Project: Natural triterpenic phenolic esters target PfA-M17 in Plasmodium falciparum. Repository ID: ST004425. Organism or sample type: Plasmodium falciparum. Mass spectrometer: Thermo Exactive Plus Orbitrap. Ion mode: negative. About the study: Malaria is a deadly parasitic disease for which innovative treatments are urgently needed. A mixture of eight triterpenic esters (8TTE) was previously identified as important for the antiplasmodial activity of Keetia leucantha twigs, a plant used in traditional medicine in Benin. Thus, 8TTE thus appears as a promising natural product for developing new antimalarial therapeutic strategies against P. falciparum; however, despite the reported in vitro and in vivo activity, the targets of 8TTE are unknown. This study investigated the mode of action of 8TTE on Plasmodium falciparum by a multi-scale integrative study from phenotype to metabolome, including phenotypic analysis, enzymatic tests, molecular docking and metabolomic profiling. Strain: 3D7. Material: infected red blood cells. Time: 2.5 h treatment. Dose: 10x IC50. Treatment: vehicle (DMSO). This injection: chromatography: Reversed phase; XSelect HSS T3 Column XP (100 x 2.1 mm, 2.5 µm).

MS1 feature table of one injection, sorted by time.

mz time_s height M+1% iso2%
386.210 1175 1.9e6 19 35
374.215 1175 1.8e6 - -
332.222 1175 1.7e6 23 -
579.401 1175 1.6e6 31 -
330.209 1175 1.1e6 - -
495.343 1175 1.1e6 - -
636.458 1175 1.0e6 37 -
251.176 1175 1.0e6 - -
316.249 1175 9.6e5 - -
322.238 1175 9.5e5 - -
447.335 1175 8.6e5 - -
497.359 1175 8.3e5 - -
620.463 1175 8.0e5 - -
373.219 1175 7.4e5 - -
552.437 1175 6.8e5 - -
553.421 1175 6.1e5 - -
550.421 1175 5.6e5 - -
565.385 1175 5.5e5 - -
554.415 1175 5.4e5 - -
515.369 1175 5.4e5 - -
335.210 1176 4.8e6 13 34
539.406 1176 2.5e6 32 -
304.168 1176 2.3e6 19 32
413.265 1176 9.1e5 - -
347.210 1176 6.2e5 - -
622.479 1176 6.1e5 - -
389.221 1176 6.0e5 - -
306.183 1176 2.0e6 - -
361.226 1176 1.2e6 - -
308.181 1176 5.7e5 - -
549.390 1177 3.6e6 34 -
316.168 1177 3.3e6 18 36
638.474 1177 1.2e6 41 -
347.233 1177 1.1e6 - -
392.244 1177 9.7e5 - -
407.267 1177 7.3e5 - -
343.296 1178 2.1e6 25 -
293.187 1178 1.8e6 - -
384.238 1178 1.5e6 24 -
389.244 1178 1.4e6 23 -
594.447 1178 1.4e6 - -
464.301 1178 1.3e6 30 -
341.196 1178 8.0e5 - -
429.296 1178 3.1e6 - -
593.416 1178 2.5e6 38 -
326.197 1178 2.3e6 - -
403.259 1178 1.3e6 35 -
357.191 1178 6.2e5 - -
331.223 1178 5.5e5 - -
382.259 1179 4.0e6 22 -
329.244 1179 3.8e6 17 -
521.358 1179 1.5e6 31 -
386.254 1179 1.2e6 - -
424.306 1179 1.1e6 - -
582.420 1179 6.4e5 - -
575.405 1179 6.4e5 - -
507.343 1179 5.7e5 - -
334.202 1179 5.5e5 - -
370.259 1179 4.7e6 22 -
372.275 1179 4.0e6 23 -
509.358 1179 1.5e6 27 -
292.191 1179 1.2e6 - -
577.421 1179 1.0e6 - -
343.226 1179 8.3e5 - -
589.421 1179 6.8e5 - -
704.557 1180 9.9e5 43 -
477.332 1180 7.5e5 - -
607.505 1180 4.1e6 36 -
278.176 1180 3.9e6 16 10
473.217 1180 1.0e6 - -
692.557 1180 7.8e5 43 -
696.588 1180 6.1e5 - -
595.504 1181 3.8e6 37 -
597.520 1181 2.1e6 33 -
373.225 1181 1.8e6 16 36
593.525 1181 1.5e6 45 -
510.227 1181 1.4e6 32 -
431.334 1181 1.4e6 - -
290.175 1181 1.3e6 - -
357.311 1181 1.0e6 - -
611.536 1181 1.0e6 39 -
389.317 1181 1.0e6 - -
306.207 1181 1.0e6 - -
283.191 1181 9.8e5 - -
625.515 1181 9.8e5 33 -
636.530 1181 9.7e5 - -
664.562 1181 9.2e5 33 -
662.583 1181 7.6e5 42 -
350.280 1181 6.5e5 - -
680.593 1181 6.2e5 - -
252.160 1182 4.7e6 15 -
432.330 1182 2.4e6 24 -
626.546 1182 2.3e6 49 -
439.353 1182 1.6e6 28 -
585.520 1182 6.3e5 - -
553.458 1182 5.7e5 - -
474.390 1182 1.2e6 19 -
402.339 1182 1.1e6 - -
555.473 1182 1.1e6 - -
741.682 1182 6.1e5 - -
624.530 1182 5.4e5 - -
394.306 1183 5.2e6 20 -
362.282 1183 2.4e6 23 34
403.272 1183 2.2e6 22 34
450.346 1183 2.2e6 - -
627.530 1183 1.4e6 42 -
386.327 1183 1.0e6 - -
640.562 1183 9.5e5 35 -
484.411 1183 9.4e5 - -
398.254 1183 8.9e5 - -
661.599 1183 8.6e5 45 -
345.231 1183 7.9e5 - -
408.309 1183 7.7e5 - -
334.286 1183 6.3e5 - -
485.431 1183 6.2e5 - -
577.494 1183 6.2e5 - -
438.285 1183 6.1e5 - -
374.273 1183 6.1e5 - -
350.173 1183 6.0e5 - -
424.282 1183 5.8e5 - -
694.573 1183 5.6e5 - -
349.226 1183 4.0e6 - -
339.228 1183 2.6e6 21 -
328.248 1183 1.7e6 19 -
351.223 1183 1.3e6 - -
372.259 1183 1.2e6 35 -
321.195 1183 1.1e6 - -
337.213 1183 6.1e5 - -
452.343 1183 6.0e5 - -
351.205 1183 5.9e5 - -
371.266 1183 5.8e5 - -
342.209 1183 5.7e5 - -
311.234 1184 3.2e6 17 -
285.218 1184 1.6e6 - -
313.249 1184 1.5e6 20 -
480.343 1184 1.1e6 30 -
290.189 1184 8.8e5 - -
286.165 1184 6.0e5 - -
375.249 1184 9.3e5 - -
329.207 1184 6.2e5 - -
314.233 1185 2.2e6 19 -
421.270 1185 1.4e6 - -
401.337 1185 2.6e6 - -
371.254 1185 2.5e6 - -
608.536 1185 2.1e6 36 -
373.234 1185 1.4e6 - -
342.264 1185 1.1e6 - -
319.215 1185 9.6e5 - -
663.505 1185 6.7e5 43 -
317.199 1186 5.1e6 17 32
438.358 1186 3.5e6 29 -
508.374 1186 8.2e5 30 -
250.181 1186 6.7e5 - -
281.223 1187 4.4e6 19 -
385.270 1187 5.7e6 24 -
401.301 1187 2.7e6 23 -
401.257 1187 1.5e6 22 29
365.280 1187 1.3e6 19 -
350.233 1188 3.3e6 22 -
313.213 1188 2.1e6 20 -
327.228 1188 1.3e6 - -
324.254 1188 7.3e5 - -
279.244 1188 6.3e5 - -
421.247 1189 8.1e5 - -
352.249 1189 5.3e6 21 -
337.249 1189 4.4e6 21 -
345.239 1189 2.7e6 17 -
341.196 1189 2.6e6 20 -
283.191 1189 2.0e6 19 -
336.194 1189 1.3e6 - -
377.257 1189 7.6e5 - -
451.354 1189 7.4e5 - -
410.327 1189 6.7e5 - -
294.201 1189 5.9e5 - -
429.324 1189 5.9e5 42 -
272.223 1190 4.8e6 18 -
306.184 1190 2.2e6 15 32
292.204 1190 1.8e6 - -
492.369 1190 1.2e6 33 -
661.551 1190 9.8e5 45 -
407.267 1190 9.3e5 - -
308.199 1190 6.8e5 - -
288.173 1190 5.7e5 - -
256.228 1190 2.5e6 15 -
265.192 1191 3.6e6 15 -
405.252 1191 2.9e6 20 27
422.290 1191 1.8e6 26 -
561.390 1191 1.0e6 33 -
431.312 1191 5.9e5 - -
369.311 1192 1.1e6 - -
369.275 1192 4.7e6 21 -
313.249 1192 3.0e6 16 -
365.244 1192 2.7e6 24 -
295.238 1192 1.5e6 21 -
308.223 1192 1.4e6 21 -
325.201 1192 9.5e5 - -
439.280 1192 7.7e5 - -
430.299 1192 7.4e5 - -
396.274 1193 5.7e6 23 -
437.338 1193 3.3e6 27 -
257.165 1193 3.3e6 16 -
388.270 1193 1.5e6 20 -
383.327 1193 1.2e6 25 -
379.260 1193 1.2e6 - -
403.272 1193 1.4e6 - -
503.406 1193 1.0e6 36 -
487.411 1193 9.9e5 - -
483.379 1194 5.5e6 29 -
427.317 1194 2.4e6 26 -
600.458 1194 1.2e6 32 -
372.230 1194 8.3e5 - -
529.385 1194 8.0e5 - -
578.416 1194 7.7e5 - -
511.374 1194 7.4e5 - -
512.406 1194 6.9e5 - -
557.489 1194 6.1e5 - -
539.406 1194 5.7e5 - -
336.200 1194 5.1e6 - -
513.390 1194 3.4e6 26 -
335.204 1194 2.4e6 - -
291.197 1194 2.4e6 - -
386.291 1194 2.3e6 24 -
494.396 1194 2.0e6 32 -
567.437 1194 2.0e6 26 -
501.390 1194 1.9e6 27 -
584.463 1194 1.5e6 38 -
526.421 1194 1.4e6 31 -
459.343 1194 1.1e6 22 -
525.390 1194 1.1e6 32 -
598.479 1194 9.6e5 - -
389.301 1194 8.3e5 - -
570.448 1194 7.8e5 - -
598.443 1194 7.7e5 - -
477.354 1194 7.2e5 - -
586.479 1194 6.5e5 - -
252.196 1195 3.0e6 18 -
515.405 1195 2.7e6 29 -
530.416 1195 1.3e6 37 -
499.375 1195 1.2e6 - -
568.432 1195 8.3e5 - -
471.379 1195 7.9e5 - -
549.390 1195 7.2e5 - -
583.432 1195 6.9e5 - -
596.463 1195 6.2e5 - -
385.307 1196 2.2e6 23 -
574.422 1196 1.1e6 34 -
563.406 1196 7.3e5 - -
553.422 1196 5.8e5 - -
634.479 1196 2.3e6 37 -
378.228 1196 1.8e6 22 -
318.207 1196 1.1e6 - -
385.226 1196 7.6e5 - -
331.215 1196 7.4e5 - -
364.249 1196 6.7e5 - -
652.490 1196 6.3e5 44 -
403.259 1197 4.8e6 26 -
514.422 1197 2.2e6 31 -
320.222 1197 2.1e6 24 -
392.244 1197 1.9e6 26 -
391.273 1197 1.3e6 20 26
332.223 1197 1.3e6 - -
554.416 1197 7.9e5 31 -
617.452 1197 6.0e5 - -
379.215 1197 5.6e5 - -
460.331 1197 6.5e5 - -
626.453 1197 5.9e5 - -
359.210 1198 1.5e6 17 31
606.448 1198 1.4e6 39 -
388.231 1198 1.4e6 - -
566.453 1198 1.3e6 30 -
650.474 1198 1.1e6 35 -
265.157 1198 7.9e5 - -
344.225 1198 7.4e5 - -
387.235 1198 6.6e5 - -
622.479 1198 6.1e5 - -
279.207 1198 4.2e6 18 -
319.215 1198 3.4e6 12 32
283.238 1198 3.1e6 16 -
399.249 1198 1.6e6 21 -
484.375 1198 1.4e6 27 -
636.495 1198 1.2e6 41 -
346.202 1198 8.6e5 - -
555.437 1198 6.3e5 - -
323.233 1199 5.3e6 18 -
272.223 1199 3.5e6 18 -
580.432 1199 2.4e6 35 -
408.275 1199 2.3e6 24 -
262.181 1199 1.9e6 19 -
528.401 1199 1.2e6 29 -
546.427 1199 4.1e6 35 -
254.212 1199 1.2e6 - -
256.191 1200 3.4e6 16 -
333.194 1200 2.6e6 17 31
441.296 1200 1.9e6 24 -
308.199 1200 5.4e5 - -
299.189 1201 3.8e6 19 35
527.432 1201 1.8e6 35 -
356.280 1201 1.2e6 - -
289.213 1201 9.0e5 - -
332.186 1201 8.2e5 - -
451.281 1201 7.1e5 - -
293.175 1201 6.2e5 - -
524.369 1201 6.1e5 - -
490.364 1201 1.1e6 34 -
274.202 1201 7.2e5 - -
425.338 1202 2.9e6 26 -
306.207 1202 3.5e6 19 -
413.338 1202 9.1e5 - -
307.202 1202 8.5e5 - -
441.369 1202 8.5e5 26 -
548.442 1202 7.9e5 - -
459.111 1202 5.7e5 47 -
427.280 1203 5.3e6 27 -
348.217 1203 1.6e6 22 -
339.265 1203 1.5e6 - -
496.411 1203 1.4e6 30 -
375.241 1203 1.0e6 - -
492.380 1203 6.9e5 - -
403.236 1203 2.8e6 21 33
354.264 1203 2.7e6 17 -
378.264 1203 1.3e6 22 -
358.270 1203 1.3e6 - -
284.186 1203 7.9e5 - -
326.247 1203 7.3e5 - -
345.239 1204 1.1e6 - -
409.306 1204 3.8e6 27 -
297.218 1204 2.9e6 17 -
304.168 1204 2.4e6 17 32
288.217 1204 1.4e6 - -
371.246 1204 1.1e6 31 43
407.254 1204 6.9e5 - -
335.270 1205 1.9e6 - -
423.286 1205 1.3e6 28 -
451.353 1205 1.1e6 32 -
606.484 1205 1.0e6 42 -
265.180 1205 6.6e5 - -
375.249 1205 6.4e5 - -
495.343 1205 6.0e5 - -
351.205 1205 5.9e5 - -
640.489 1206 1.8e6 37 -
471.379 1206 1.4e6 27 -
447.335 1206 1.3e6 28 30
344.199 1206 1.0e6 - -
526.385 1206 8.9e5 - -
386.291 1206 6.9e5 - -
609.447 1206 6.3e5 - -
389.265 1206 5.5e5 - -
350.281 1206 5.5e5 - -
465.369 1206 1.5e6 28 -
446.273 1206 7.7e5 - -
386.302 1206 7.5e5 - -
493.328 1206 7.3e5 - -
625.479 1206 6.6e5 37 -
454.328 1206 6.0e5 - -
411.358 1207 2.7e6 26 -
302.233 1207 2.2e6 19 -
554.525 1207 1.3e6 37 -
384.275 1207 5.9e5 - -
358.259 1207 2.9e6 20 -
372.286 1207 1.4e6 22 -
479.384 1208 1.9e6 31 -
264.196 1208 1.5e6 17 -
706.536 1208 8.8e5 48 -
339.301 1208 8.5e5 - -
361.270 1209 3.4e6 20 -
365.280 1209 2.7e6 23 -
650.510 1209 7.2e5 - -
592.432 1209 5.7e5 - -
401.257 1210 4.8e6 21 32
373.262 1210 1.6e6 25 33
461.302 1210 1.2e6 - -
439.272 1210 9.4e5 28 30
349.226 1210 6.7e5 - -
636.495 1210 5.6e5 - -
292.191 1210 4.0e6 16 -
320.199 1210 2.8e6 18 33
337.226 1210 7.6e5 - -
372.230 1210 6.2e5 - -
387.241 1211 4.2e6 24 30
430.328 1211 7.9e5 - -
349.189 1211 6.4e5 - -
296.222 1211 1.8e6 20 -
338.270 1211 1.5e6 23 -
347.233 1211 1.4e6 - -
346.239 1211 1.2e6 - -
373.234 1211 1.2e6 - -
429.252 1211 6.0e5 - -
453.296 1212 2.1e6 24 -
391.273 1212 1.8e6 19 -
378.264 1212 1.5e6 22 -
567.437 1212 1.1e6 38 -
460.331 1212 1.1e6 - -
433.344 1212 7.6e5 - -
251.176 1212 6.4e5 - -
371.291 1212 5.1e6 22 -
370.259 1212 2.5e6 19 -
509.358 1212 2.0e6 30 -
448.306 1212 1.7e6 28 -
328.248 1212 1.5e6 - -
484.375 1212 1.5e6 - -
